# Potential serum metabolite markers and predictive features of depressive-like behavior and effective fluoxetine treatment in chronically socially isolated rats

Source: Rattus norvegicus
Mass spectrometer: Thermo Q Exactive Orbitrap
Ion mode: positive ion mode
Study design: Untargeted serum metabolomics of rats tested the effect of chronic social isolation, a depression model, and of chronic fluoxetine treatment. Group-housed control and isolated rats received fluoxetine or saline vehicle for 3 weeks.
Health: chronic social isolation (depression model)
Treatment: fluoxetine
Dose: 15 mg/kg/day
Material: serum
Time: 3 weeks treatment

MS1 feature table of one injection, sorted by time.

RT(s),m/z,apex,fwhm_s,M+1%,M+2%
306,205.0971,1.8e4,13,-,-
309,484.2046,8.1e5,13,25,4
309,542.2464,4.6e5,13,26,-
309,149.1072,3.0e4,36,-,-
313,214.1798,1.8e5,13,-,-
313,269.0739,9.0e4,20,-,-
313,186.1487,3.1e4,27,-,-
313,202.1434,2.9e4,20,-,-
316,144.9820,1.4e6,27,-,-
316,130.0498,1.3e6,17,5,-
316,211.0686,1.1e6,20,7,-
316,247.1283,8.6e5,20,10,-
316,171.0762,5.2e5,20,5,-
316,269.1102,4.5e5,17,10,-
316,83.0578,3.4e5,64,-,-
316,137.1072,2.8e5,27,-,-
316,172.0602,1.8e5,20,-,-
316,129.0657,1.6e5,20,-,-
316,187.1075,1.5e5,20,-,-
316,247.0919,1.3e5,17,-,-
316,267.0969,1.0e5,17,-,-
316,294.1692,8.2e4,17,-,-
316,253.1177,6.7e4,17,-,-
316,350.2895,6.2e4,17,-,-
316,190.1071,6.0e4,13,-,-
316,120.0443,6.0e4,23,-,-
316,170.0810,5.1e4,17,-,-
316,324.0741,4.9e4,27,-,-
316,115.0501,4.8e4,20,-,-
316,395.1442,4.8e4,23,-,-
316,148.1119,4.7e4,20,-,-
316,227.0427,4.1e4,20,-,-
316,124.0756,4.0e4,77,-,-
316,169.0969,4.0e4,20,-,-
316,560.4297,3.7e4,27,-,-
316,220.0998,3.5e4,20,-,-
316,285.0840,3.4e4,13,-,-
316,233.0506,2.9e4,17,-,-
316,234.1443,2.6e4,20,-,-
316,147.0763,2.6e4,20,-,-
316,142.0861,2.4e4,37,-,-
316,94.0652,2.4e4,20,-,-
316,126.0340,2.1e4,57,-,-
316,143.0813,1.9e4,40,-,-
316,154.0861,1.7e4,13,-,-
316,371.3148,1.5e4,33,-,-
319,377.1447,1.1e6,17,18,-
319,124.1120,4.0e5,17,9,-
319,138.0912,1.2e5,40,-,-
319,399.1266,9.8e4,13,-,-
319,228.1956,9.3e4,63,-,-
319,124.0967,6.7e4,17,-,-
319,238.1115,5.8e4,57,-,-
319,384.3462,4.8e4,37,-,-
319,188.1280,4.8e4,20,-,-
319,338.3409,4.0e4,87,-,-
319,230.9907,3.5e4,13,-,-
319,156.0653,3.3e4,13,-,-
319,238.1152,3.0e4,34,-,-
319,123.0804,2.9e4,44,-,-
319,204.0534,2.5e4,13,-,-
319,271.1285,2.2e4,20,-,-
319,302.1703,2.1e4,13,-,-
319,182.0811,2.1e4,34,-,-
319,226.1437,1.6e4,13,-,-
323,183.0684,5.6e5,17,-,-
323,158.1174,1.9e5,17,-,-
323,582.2900,1.3e5,20,27,-
323,538.4821,6.7e4,13,-,-
323,172.0424,6.1e4,34,-,-
323,165.0578,5.7e4,13,-,-
323,205.0502,5.2e4,13,-,-
323,290.1227,3.2e4,44,-,-
323,318.2271,2.7e4,17,-,-
323,185.0640,2.6e4,13,-,-
323,558.3253,2.0e4,13,-,-
323,219.1124,1.7e4,23,-,-
323,115.0753,1.6e4,23,-,-
326,512.4668,1.8e5,17,37,-
326,254.1107,1.0e5,24,-,-
326,234.2060,5.3e4,17,-,-
326,191.0449,2.4e4,30,-,-
326,223.1439,1.8e4,27,-,-
329,135.0915,6.6e4,27,-,-
329,550.3918,3.1e4,17,-,-
329,165.0909,1.6e4,13,-,-
333,113.0345,1.4e6,17,4,-
333,232.1289,1.1e6,20,10,-
333,245.0764,6.3e5,17,11,-
333,281.1061,4.7e5,20,11,-
333,215.1024,3.8e5,20,7,-
333,489.1457,2.0e5,13,-,-
333,329.1271,1.9e5,30,11,-
333,180.0653,1.8e5,17,-,-
333,173.0919,1.6e5,20,-,-
333,267.0582,1.4e5,20,-,-
333,510.4512,1.4e5,17,25,-
333,225.0061,1.3e5,20,-,-
333,128.0705,1.2e5,27,-,-
333,127.0865,1.2e5,20,-,-
